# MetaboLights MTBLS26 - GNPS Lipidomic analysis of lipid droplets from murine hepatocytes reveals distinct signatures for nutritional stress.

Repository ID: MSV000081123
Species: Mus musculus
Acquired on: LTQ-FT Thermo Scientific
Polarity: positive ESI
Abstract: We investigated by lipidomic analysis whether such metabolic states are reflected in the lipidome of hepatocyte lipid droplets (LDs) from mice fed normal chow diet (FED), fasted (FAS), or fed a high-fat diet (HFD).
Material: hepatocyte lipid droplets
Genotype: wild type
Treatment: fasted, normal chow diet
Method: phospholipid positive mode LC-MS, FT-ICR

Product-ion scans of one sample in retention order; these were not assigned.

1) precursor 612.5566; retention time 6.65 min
m/e:
595.2391,594.3363,580.4871,577.3795,567.3188,554.3308,552.2731,544.0056,465.3957,457.9268,451.3071,437.3777,367.2539,357.0741,355.9733,355.0789,341.2881,339.2368,313.2937,311.3382,283.1458,227.1265
I(rel):
70.9,14.8,6.2,38.4,6.3,8.4,6.2,6.0,30.7,7.6,9.3,6.4,9.6,100.0,30.2,30.2,41.4,70.8,69.7,8.2,7.3,9.6

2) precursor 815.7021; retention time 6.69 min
m/e:
797.5106,772.6577,757.2985,728.5018,656.2321,479.0899,465.5018,461.3085,183.9831
I(rel):
44.4,5.1,4.7,2.1,2.2,7.1,2.1,20.7,100.0

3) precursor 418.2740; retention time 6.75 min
m/e:
412.6769,401.3927,400.3026,399.4111,391.3035,390.2270,381.7363,362.2847,361.2731,360.1391,334.3650,329.9052,328.9218,306.0388,305.3192,278.1094,276.0987,267.9988,236.1440,227.0041,161.0457,137.1743
I(rel):
4.8,8.4,32.7,8.6,10.9,29.2,4.8,75.2,100.0,3.6,5.6,12.0,3.9,3.6,4.6,7.1,5.2,4.4,4.1,6.4,4.5,5.3

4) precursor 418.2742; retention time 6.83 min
m/e:
401.3542,400.2749,399.3634,391.2790,390.4004,376.1761,372.4580,362.2111,361.2295,359.2192,358.1352,350.2306,346.3114,342.7704,335.3669,332.2254,330.0573,319.2362,318.2201,291.1350,137.0001,135.0412
I(rel):
8.9,26.3,26.7,8.1,16.1,7.5,6.9,100.0,81.4,4.7,4.5,10.9,5.3,4.6,8.5,4.6,14.1,4.4,5.4,6.6,6.5,7.0

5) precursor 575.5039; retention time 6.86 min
m/e:
501.4052,339.3473,319.2123,313.2468,301.2841,265.2816,263.1700,245.1894,239.1187,237.1422,221.1543,219.2262,189.0662,177.1478,175.0791,163.0675,161.0161,149.0402,146.9362,137.1264,135.1096,133.0997
I(rel):
27.7,18.4,100.0,71.5,14.3,21.7,66.9,32.6,24.1,21.0,9.7,10.6,11.8,9.6,19.7,21.9,12.3,24.2,9.6,11.2,15.6,8.3

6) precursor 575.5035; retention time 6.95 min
m/e:
557.3582,501.4086,339.3319,335.2617,319.1989,313.2200,311.3253,301.2753,265.1884,263.1452,245.2435,239.1613,237.1242,189.0919,177.1696,175.0701,163.0910,161.1683,151.1280,149.0650,147.0967,134.9814
I(rel):
8.3,23.2,20.2,7.3,100.0,73.4,9.9,16.0,17.9,59.7,29.8,22.1,27.1,13.8,11.3,20.8,22.6,14.2,7.8,24.9,8.8,16.3

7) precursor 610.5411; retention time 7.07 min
m/e:
593.5991,593.0883,592.3992,575.4901,542.0047,463.3732,449.4121,425.4153,370.9547,354.9755,337.2611,313.2935,311.3030,281.0406,267.0638,221.1165
I(rel):
5.5,14.2,10.5,13.7,5.3,2.7,2.1,5.3,5.3,100.0,6.0,21.7,4.0,7.7,6.1,4.4

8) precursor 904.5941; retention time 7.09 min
m/e:
887.3663,886.5500,868.7922,845.4124,836.7814,817.4363,719.6934,648.4475,630.3535,624.4270,623.4886,622.4459,621.4254,606.5104,605.4814,604.4698,603.4771,602.4914,601.5283,599.5323,576.7319,287.0213
I(rel):
4.7,57.0,10.1,4.7,3.8,10.1,11.1,4.1,6.1,12.2,57.4,5.8,19.2,15.6,8.5,100.0,64.6,24.6,10.7,14.9,3.7,21.8

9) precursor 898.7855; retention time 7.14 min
m/e:
881.6597,880.5721,863.6874,625.4091,601.4110,600.5119,599.4218,577.4507
I(rel):
100.0,10.8,5.2,2.2,39.5,4.2,38.7,5.4

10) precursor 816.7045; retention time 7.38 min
m/e:
799.4661,798.4899,780.8599,773.4737,772.2289,756.5986,675.4092,575.6520,519.3386,462.1850,185.0902,183.9732
I(rel):
12.8,70.0,2.3,2.3,2.1,2.3,2.4,3.0,4.6,9.8,19.9,100.0

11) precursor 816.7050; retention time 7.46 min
m/e:
799.3621,798.4321,758.7365,758.1151,755.1566,599.6307,545.7396,462.1547,461.3022,185.1313,183.9638
I(rel):
6.9,53.9,2.9,3.9,3.6,2.9,2.2,5.6,5.2,17.4,100.0

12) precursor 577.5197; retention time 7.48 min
m/e:
559.4935,503.4579,352.3099,321.2330,320.3258,319.2963,314.2299,313.1600,265.1701,264.1494,263.1474,247.2447,239.0736,221.1924,191.1853,177.2250,165.1362,163.0895,151.1016,148.9850,137.1002,134.9993
I(rel):
8.8,8.9,3.9,16.9,12.2,5.1,3.9,30.7,100.0,9.7,7.7,29.5,33.0,7.0,5.3,3.9,6.9,7.3,7.6,14.6,6.4,12.3

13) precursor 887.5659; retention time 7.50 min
m/e:
869.6697,845.6716,843.5993,841.1414,829.5873,740.7273,702.4988,602.1818,601.5094,599.6354,589.3687,588.7688,587.3982,573.5410,569.2728,565.4545,546.1818,509.3636,485.1330,459.0000,341.3181,275.0374
I(rel):
100.0,6.5,6.4,6.2,5.7,2.9,8.0,2.4,17.2,9.0,37.0,5.0,54.2,11.5,2.4,2.4,3.0,2.5,9.6,3.2,5.1,6.7

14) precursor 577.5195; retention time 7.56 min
m/e:
559.3851,503.5007,353.3039,321.1872,320.1968,319.1724,314.3427,313.2267,265.1797,263.1685,247.2053,246.1204,239.0731,237.1851,221.1941,177.1237,165.1215,162.9860,151.0887,149.0486,137.0747,135.0123
I(rel):
8.9,13.3,6.6,16.6,10.1,7.0,4.5,32.0,100.0,5.6,28.5,3.6,29.2,4.4,4.2,5.9,5.4,7.1,8.9,11.4,8.6,12.9

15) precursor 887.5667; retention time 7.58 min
m/e:
869.6130,852.6353,828.2728,819.2728,800.4980,651.5962,613.6017,602.7654,601.8373,601.2943,599.4395,589.5516,587.6281,518.3210,509.2728,485.2727,448.9991,283.0212
I(rel):
100.0,22.1,5.5,5.5,15.9,12.3,12.9,16.6,21.1,56.0,37.6,32.5,16.7,12.6,20.8,5.5,19.6,29.4

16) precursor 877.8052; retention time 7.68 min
m/e:
860.5679,859.6018,842.4631,818.4820,809.4597,621.4102,604.5173,603.5218,602.6060,599.6203,597.4771,595.3949,579.5308,578.5827,577.4164,576.4979,575.5040,509.1832,287.0083
I(rel):
37.5,21.6,3.4,5.0,19.4,18.5,68.5,54.8,3.4,3.5,19.8,4.1,9.0,100.0,74.7,20.7,9.2,2.5,5.4

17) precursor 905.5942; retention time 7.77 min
m/e:
887.4977,869.6726,837.5372,818.2590,645.5140,631.6080,630.5528,625.4626,624.5324,623.5041,622.3824,607.5959,606.5775,605.5834,604.4755,603.4132,602.4597,601.6072,600.4141,577.5640,287.0531,283.0848
I(rel):
52.0,9.1,9.4,4.6,13.7,35.6,4.5,14.5,9.8,37.4,6.0,8.3,5.3,100.0,48.1,61.8,6.6,7.8,5.6,21.7,20.4,6.0

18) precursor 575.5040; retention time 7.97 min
m/e:
501.5153,483.5764,339.2263,319.2234,313.2081,301.1783,265.2944,263.1400,245.2504,239.0941,237.1023,221.1667,189.0844,177.1407,175.0433,163.1142,161.0511,151.1231,149.0280,147.1003,137.0543,135.0583
I(rel):
22.6,8.4,14.4,100.0,47.9,12.9,17.4,64.0,29.5,26.2,18.9,8.9,12.0,9.1,16.2,16.3,12.9,10.7,19.9,11.1,8.7,13.1

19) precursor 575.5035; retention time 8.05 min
m/e:
501.4747,483.4891,339.1817,319.1824,313.1950,311.2673,301.1614,265.1687,263.1651,249.2654,245.1130,239.1296,237.1563,189.1089,177.1378,175.1631,163.0613,161.1485,149.0660,147.1480,137.1109,135.0378
I(rel):
22.9,8.6,9.0,100.0,45.8,7.8,14.1,19.4,60.5,7.7,24.5,21.9,18.1,8.9,12.9,16.2,19.0,16.4,12.4,11.1,8.0,13.8

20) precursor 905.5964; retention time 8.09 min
m/e:
887.6502,887.0693,845.3232,818.4008,645.4161,631.4808,625.4221,624.3443,623.5960,607.5042,606.5498,605.5511,604.5085,603.4875,602.4980,601.5906,600.5292,577.5005,576.4743,575.4996,286.9668,283.0367
I(rel):
36.4,4.9,4.0,4.0,7.3,23.8,13.8,3.8,18.3,9.1,6.0,100.0,38.5,47.0,6.7,6.0,9.3,22.8,4.3,5.1,12.5,6.6

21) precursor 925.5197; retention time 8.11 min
m/e:
907.5049,889.4163,856.4985,838.4089,825.6838,651.3102,641.4095,627.5054,625.6420,603.6019,602.8662,599.4214,579.6836,577.4694,459.7730,399.2292,343.2809,338.1307,313.2160,287.1984,245.1946,227.2194
I(rel):
100.0,3.3,5.5,10.5,3.3,14.0,3.6,10.4,24.8,29.2,4.6,4.9,5.0,23.5,5.0,7.1,13.4,3.0,10.8,6.0,6.1,22.1

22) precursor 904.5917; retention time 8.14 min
m/e:
887.4703,886.5536,868.6793,817.5043,630.6259,630.0980,629.4682,624.5461,623.4935,621.5095,606.5746,605.5992,604.4962,603.5317,602.4844,601.3782,599.4053,576.4178,575.4096,287.9449,286.9881
I(rel):
6.0,41.0,2.8,5.4,5.7,2.5,4.2,3.2,15.4,6.0,18.4,7.9,100.0,61.0,23.5,10.6,5.3,4.9,4.3,2.4,20.7

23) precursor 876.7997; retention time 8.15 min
m/e:
859.7142,858.4760,817.5012,808.5757,789.4112,788.4509,620.2657,603.4919,602.4983,601.5041,596.5617,579.3732,578.4136,577.4514,576.6520,575.5552,535.4529
I(rel):
26.4,9.9,4.1,21.6,2.1,7.5,2.5,83.4,21.1,6.1,4.7,12.0,7.9,100.0,6.2,6.1,2.1

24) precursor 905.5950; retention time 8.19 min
m/e:
887.6239,853.0450,818.3889,645.4899,631.5819,630.4577,625.4345,624.6291,623.4288,621.6449,607.6141,606.5795,605.5236,604.5193,603.4341,602.3984,601.4790,600.5843,577.5329,575.5895,286.9585,283.0570
I(rel):
41.6,2.0,2.6,9.6,18.6,3.7,3.3,8.2,17.3,2.8,10.7,3.2,100.0,35.6,58.1,10.9,6.3,5.7,23.9,3.9,22.4,4.5

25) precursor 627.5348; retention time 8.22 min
m/e:
465.3492,464.3376,448.4486,447.2237,446.2560,341.2523,340.3102,339.2436,269.1285,265.2415,264.2299,203.0913
I(rel):
2.8,6.9,4.4,4.9,17.5,100.0,7.4,7.9,6.2,7.5,47.8,3.5

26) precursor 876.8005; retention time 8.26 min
m/e:
859.7461,858.6349,858.0945,841.8865,808.3618,620.5504,604.5294,603.5562,602.4417,601.4432,579.5342,578.5153,577.3863,576.3803,575.5640
I(rel):
25.7,5.0,2.2,4.1,28.1,2.3,2.5,73.2,10.1,6.9,11.2,7.0,100.0,7.1,13.9

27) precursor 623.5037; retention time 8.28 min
m/e:
604.4844,367.3616,337.1818,313.2239,311.2356,239.1967,237.1043,225.0002,213.0796,211.1400,201.1830,199.1577,185.0930,183.0396,181.1326,173.0774,171.1604,169.0827,159.0736,156.9644,154.9908,143.0378
I(rel):
10.6,11.4,40.3,100.0,10.3,14.7,11.3,12.3,11.7,10.2,10.0,16.5,15.2,17.4,15.2,11.2,15.9,20.1,14.1,15.2,15.3,12.8

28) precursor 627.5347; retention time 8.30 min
m/e:
465.4115,464.3097,448.5315,447.2299,446.2437,341.2414,340.2666,339.2622,269.1558,265.2207,264.2197,203.0620
I(rel):
3.0,6.8,4.1,6.1,19.6,100.0,7.2,7.0,6.1,9.9,48.2,3.6

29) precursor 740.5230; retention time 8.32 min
m/e:
655.0909,642.5455,599.5179,575.7273,462.4546,455.4113,440.6809,313.3456,265.1818
I(rel):
4.7,4.4,100.0,4.9,4.7,9.9,15.0,16.1,4.4

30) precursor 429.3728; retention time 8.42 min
m/e:
411.2922,401.2776,373.3311,359.3668,340.9534,303.1123,247.1071,233.0452,219.0243,215.0493,205.0315,203.1142,201.0221,191.1261,189.0232,179.0412,177.0083,175.1454,164.9980,163.0077,148.9998,136.9903
I(rel):
15.8,16.4,2.8,2.8,12.2,2.6,2.8,5.1,9.3,3.2,21.4,2.7,3.7,7.9,2.9,2.8,5.6,7.0,100.0,15.0,5.6,4.1

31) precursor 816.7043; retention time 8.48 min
m/e:
799.5025,798.4924,781.5951,773.5360,759.5486,758.4707,745.5897,739.5096,675.5930,662.2767,657.2305,647.6436,552.2236,532.2369,531.4035,513.4055,465.2090,462.4265,461.2172,184.9930,184.0036
I(rel):
2.2,46.6,3.9,4.3,3.6,18.4,2.8,3.2,6.9,3.9,2.1,3.4,2.3,2.8,3.4,2.3,5.9,7.8,17.7,16.7,100.0

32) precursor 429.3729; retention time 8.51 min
m/e:
411.2625,401.2651,373.2212,359.3341,340.9883,303.1715,289.2076,247.0780,233.0535,219.0450,215.0459,205.0330,203.0546,201.0368,191.0096,179.0939,177.0330,175.0252,164.9860,163.0060,148.9950,137.0053
I(rel):
16.8,14.0,2.9,3.1,11.0,3.4,3.1,3.0,5.6,8.4,2.9,20.7,2.9,4.1,7.8,3.8,5.2,7.1,100.0,15.5,5.0,3.6

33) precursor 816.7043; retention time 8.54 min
m/e:
806.2225,799.7059,798.3964,773.5839,759.4556,757.4086,739.5424,718.6379,675.5359,573.0417,496.1736,463.2681,462.4237,461.2857,455.4968,185.0911,184.0154
I(rel):
2.9,7.7,50.8,5.3,3.7,8.4,4.3,4.5,7.7,3.2,4.5,3.7,10.4,26.3,2.6,6.7,100.0

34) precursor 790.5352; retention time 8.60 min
m/e:
773.4550,747.3998,661.0482,649.5808,496.0539,407.4915,364.4104,354.0392,306.7786,261.8683,185.2272,184.1362
I(rel):
5.6,14.4,2.6,100.0,2.9,3.2,3.4,2.8,2.9,2.5,3.0,13.9

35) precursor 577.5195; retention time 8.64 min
m/e:
559.3736,503.4392,353.2700,352.3022,321.2842,320.1320,319.2067,314.1915,313.3370,265.1834,264.1979,263.2220,247.2054,239.0311,221.1368,177.1526,165.1688,163.0273,151.1337,149.1266,137.1351,135.1075
I(rel):
11.5,13.3,4.9,7.5,22.9,10.8,8.2,4.5,27.8,100.0,9.1,9.2,28.2,33.8,3.8,4.8,8.6,11.1,11.4,13.1,11.4,14.3

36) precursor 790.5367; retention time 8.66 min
m/e:
772.8552,772.1770,770.4155,747.4946,692.7389,678.7712,649.4133,625.4045,614.5319,524.1653,345.8568,184.0073
I(rel):
2.6,6.3,2.6,19.9,11.7,3.0,100.0,2.6,3.9,5.4,3.1,7.0

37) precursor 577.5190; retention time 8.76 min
m/e:
559.3934,503.3850,353.2989,352.1930,321.3177,320.2147,319.2424,313.2299,265.2001,264.2343,263.2339,247.2117,239.0280,237.2006,221.2089,177.1589,165.1300,163.0276,150.9437,149.1134,137.0318,135.0812
I(rel):
10.1,13.0,8.1,6.7,18.9,11.1,8.9,29.7,100.0,10.9,8.3,32.3,27.0,5.2,5.2,6.3,7.0,8.1,8.5,12.6,6.7,11.9

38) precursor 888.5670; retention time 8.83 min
m/e:
870.6021,869.8241,842.2728,829.5693,820.4996,815.2728,801.6139,786.8704,705.7273,703.9091,684.1393,661.8688,600.6913,589.5455,587.5455,510.1204,509.3630,486.2451,485.4050,291.2314,283.0443,271.1818
I(rel):
100.0,22.6,6.6,36.4,33.0,7.0,66.2,14.6,6.3,6.3,17.2,24.2,20.1,6.0,6.8,33.3,19.7,50.7,22.8,11.7,12.7,6.0

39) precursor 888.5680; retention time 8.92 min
m/e:
870.4259,842.7262,828.8828,803.2299,801.6204,787.4828,762.3636,705.6230,631.2728,628.5971,603.5791,600.5482,589.5883,588.5320,587.3567,510.3235,509.3280,504.3195,486.3195,485.2727,432.3244,229.9091
I(rel):
100.0,18.8,23.8,13.0,92.0,20.6,5.2,22.8,5.7,11.4,13.5,18.4,9.9,28.9,26.5,84.9,81.8,11.5,21.3,5.4,13.7,5.2

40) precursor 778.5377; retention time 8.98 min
m/e:
760.5343,654.7328,637.6216,623.4144,184.0470
I(rel):
19.4,27.8,14.8,100.0,37.0

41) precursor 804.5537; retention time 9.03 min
m/e:
762.6889,762.0475,761.4637,745.4775,713.6868,663.4651,649.5034,645.4546,251.3156,184.0159
I(rel):
5.0,3.6,18.4,9.7,5.1,6.4,13.5,2.4,3.2,100.0

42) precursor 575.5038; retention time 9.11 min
m/e:
519.4819,501.3590,339.2943,319.2175,313.2249,301.2643,265.2161,263.1252,249.2608,245.1522,239.0371,237.2477,203.1541,189.1588,177.0220,175.0535,171.1049,163.0220,161.0032,148.9897,147.0070,135.0193
I(rel):
9.7,33.3,13.1,100.0,58.3,11.9,15.8,78.3,9.5,30.8,30.1,20.4,9.4,11.3,16.6,22.1,9.6,26.8,18.4,22.0,15.3,16.1

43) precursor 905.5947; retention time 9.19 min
m/e:
887.7289,837.6828,807.7543,785.5967,645.5680,631.5484,630.6012,625.5862,624.6330,623.4990,607.4539,606.4639,605.4861,604.4217,603.4633,602.4722,601.2559,600.5074,577.4724,289.1241,286.8998,283.0543
I(rel):
33.0,4.5,4.2,5.6,42.2,23.3,6.7,10.7,4.9,19.2,11.9,5.2,100.0,35.7,53.2,5.0,8.1,12.7,18.6,4.4,48.4,13.6

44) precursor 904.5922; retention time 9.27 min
m/e:
886.6519,868.7823,860.4047,845.5494,836.3080,817.4258,784.4981,719.4624,648.5137,630.7681,623.4801,622.6046,621.5300,605.8170,604.3949,603.4260,602.5161,601.5439,599.5087,461.2063,287.9157,287.0034
I(rel):
35.0,7.4,10.4,5.0,19.0,17.4,19.0,6.1,11.7,7.0,27.4,8.4,12.4,6.0,97.0,23.9,15.7,10.9,18.3,8.3,9.7,100.0

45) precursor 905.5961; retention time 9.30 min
m/e:
887.5552,859.3987,820.5161,818.5235,785.5293,645.5003,641.7207,631.6047,625.4436,623.4770,622.4748,607.6248,605.5084,604.4750,603.5277,602.6277,601.1334,577.4744,288.9581,287.0086,284.2603,283.0734
I(rel):
39.0,4.9,4.7,4.3,12.0,45.4,3.2,8.4,7.3,21.3,3.4,7.0,100.0,32.0,26.4,8.2,3.5,13.4,3.2,44.4,3.1,14.7

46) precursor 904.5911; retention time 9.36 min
m/e:
886.6865,845.3641,836.4800,817.5028,649.6396,647.2706,644.6711,623.3474,622.4186,621.1848,606.6743,605.5638,604.5905,603.5256,602.4793,601.5629,599.6902,577.4590,527.3152,438.6907,288.0793,287.0238
I(rel):
25.4,3.6,4.4,19.1,5.2,3.7,6.1,21.3,5.9,10.9,5.9,9.7,34.5,16.5,20.1,5.7,10.2,7.0,3.8,3.6,14.6,100.0

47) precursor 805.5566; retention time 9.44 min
m/e:
762.5367,746.5483,715.4553,650.5477,552.3604,551.2867,478.3748,185.0906,183.9799
I(rel):
3.4,6.1,2.2,21.6,3.8,2.5,3.2,13.2,100.0

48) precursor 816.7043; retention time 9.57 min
m/e:
798.5533,773.4704,759.2878,739.4095,675.3488,647.5850,640.4713,575.3990,463.2202,462.2978,461.2341,337.2786,185.0649,183.9807
I(rel):
38.5,4.8,3.9,4.3,3.7,9.6,2.2,2.0,2.9,12.6,13.2,6.1,11.7,100.0

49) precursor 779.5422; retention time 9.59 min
m/e:
761.8210,761.3180,638.3174,625.5927,624.5231,623.7897,375.4546,184.0704
I(rel):
12.9,8.4,6.4,16.5,100.0,24.9,4.1,52.5

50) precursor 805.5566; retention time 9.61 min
m/e:
787.5113,763.4603,746.3947,731.6260,650.5035,552.4122,478.3564,476.4456,185.0632,184.0999
I(rel):
3.7,2.4,12.8,2.2,50.4,3.9,3.3,3.3,13.2,100.0

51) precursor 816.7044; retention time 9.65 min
m/e:
799.6028,798.5321,773.5716,675.5419,647.6191,640.6210,535.2639,463.2227,462.2936,461.1601,337.1372,185.1314,183.9867
I(rel):
7.3,46.5,5.6,5.2,13.9,2.1,2.4,4.1,11.6,10.3,2.9,12.2,100.0

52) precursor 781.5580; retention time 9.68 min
m/e:
722.4525,626.4291,625.5612,185.0365,183.9810
I(rel):
6.5,17.8,3.3,11.1,100.0

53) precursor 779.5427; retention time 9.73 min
m/e:
761.5834,722.7719,624.4839,623.6195,617.6810,509.4524,184.0923
I(rel):
10.7,3.7,100.0,20.4,7.5,7.1,8.0

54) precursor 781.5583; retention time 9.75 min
m/e:
722.4690,626.3626,184.9440,183.9774
I(rel):
9.8,21.8,18.2,100.0

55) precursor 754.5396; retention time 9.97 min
m/e:
736.5723,711.2286,695.8602,674.5997,656.7294,638.9454,599.4891,508.3249,375.2013,313.1810,183.9958
I(rel):
15.4,5.9,4.5,4.1,7.2,5.4,11.0,5.2,4.1,10.6,100.0

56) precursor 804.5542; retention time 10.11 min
m/e:
786.5497,761.5898,747.8576,747.3323,745.3737,744.7816,744.2448,649.4968,621.6676,476.3619,458.3589,183.9924
I(rel):
7.0,5.6,2.4,7.7,12.6,2.3,8.9,18.4,4.0,2.4,4.5,100.0

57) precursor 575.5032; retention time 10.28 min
m/e:
557.4905,501.5455,339.3413,319.1861,313.1814,301.1713,265.1387,263.1559,249.1167,245.1608,239.0220,237.1990,221.2242,189.0097,177.0513,175.0677,163.0562,161.0166,149.0507,147.0807,136.9787,134.9881
I(rel):
9.8,29.6,11.2,100.0,35.2,16.9,13.3,96.0,10.4,33.4,34.7,16.1,9.0,16.2,19.4,25.7,25.0,24.2,18.8,15.5,13.7,17.8

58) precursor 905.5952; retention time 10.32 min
m/e:
887.6563,842.2318,837.7561,651.5025,645.3759,631.5734,630.6841,625.4958,623.4955,607.3126,605.5123,604.4663,603.6112,602.3646,600.5832,599.5028,577.4009,461.4124,288.9822,288.0455,287.0150,282.9916
I(rel):
64.8,4.3,12.7,4.9,100.0,20.0,4.7,14.2,23.7,5.0,85.4,25.7,66.4,7.7,21.9,10.7,9.5,5.6,13.5,6.2,78.4,51.7

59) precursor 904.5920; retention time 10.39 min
m/e:
886.7557,886.2289,859.0909,844.6364,800.2226,781.2672,776.3100,649.5001,648.1821,630.5967,624.4545,623.4095,621.5915,604.5917,603.5049,599.2713,288.1276,286.9827,285.0909
I(rel):
23.2,13.0,3.5,5.0,9.7,17.4,13.4,8.9,20.8,8.8,4.0,11.5,22.6,9.8,10.8,12.1,9.2,100.0,3.8

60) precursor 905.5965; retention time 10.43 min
m/e:
887.6006,860.3813,845.8180,837.6464,785.4547,645.4588,632.4478,631.7507,625.4054,623.4926,607.4625,606.5880,605.6516,604.5782,603.5287,601.9142,600.3379,577.5436,547.1833,288.0186,286.9593,282.9044
I(rel):
65.7,12.0,9.3,14.6,13.7,100.0,9.7,21.5,7.9,52.5,11.5,8.2,84.2,41.0,36.5,28.6,57.5,14.4,9.5,15.5,87.2,10.1

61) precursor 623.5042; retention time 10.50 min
m/e:
367.2198,337.2923,313.2092,239.0738,225.1046,223.0445,213.0934,211.0990,209.0748,201.0613,199.0821,197.0357,184.9934,183.0264,180.9987,173.0676,171.0055,169.0040,167.0276,159.0059,157.0046,154.9405
I(rel):
10.2,27.6,100.0,13.8,11.0,10.1,13.1,12.2,11.1,15.1,14.0,16.0,14.8,16.0,13.9,11.8,16.8,19.3,9.8,15.8,14.7,11.9

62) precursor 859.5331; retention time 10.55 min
m/e:
841.4624,772.5634,772.0436,770.6364,769.2259,761.5912,718.5455,674.7317,652.6799,603.5683,602.4597,599.5618,599.0032,563.6364,528.3214,503.3298,495.4937,465.1342,405.4546,313.2727,284.9463,284.2185
I(rel):
19.5,100.0,15.0,7.4,9.2,10.0,5.1,24.1,12.8,31.6,40.6,81.7,22.8,5.1,10.5,11.6,14.7,15.3,6.5,5.7,11.2,12.2

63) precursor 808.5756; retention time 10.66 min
m/e:
765.4878,749.2848,710.5616,623.4265,552.2851,487.2176,480.0933,373.2584,185.9764,184.9569,183.9576
I(rel):
3.7,3.4,3.8,40.6,14.3,7.4,5.8,3.2,11.8,26.8,100.0
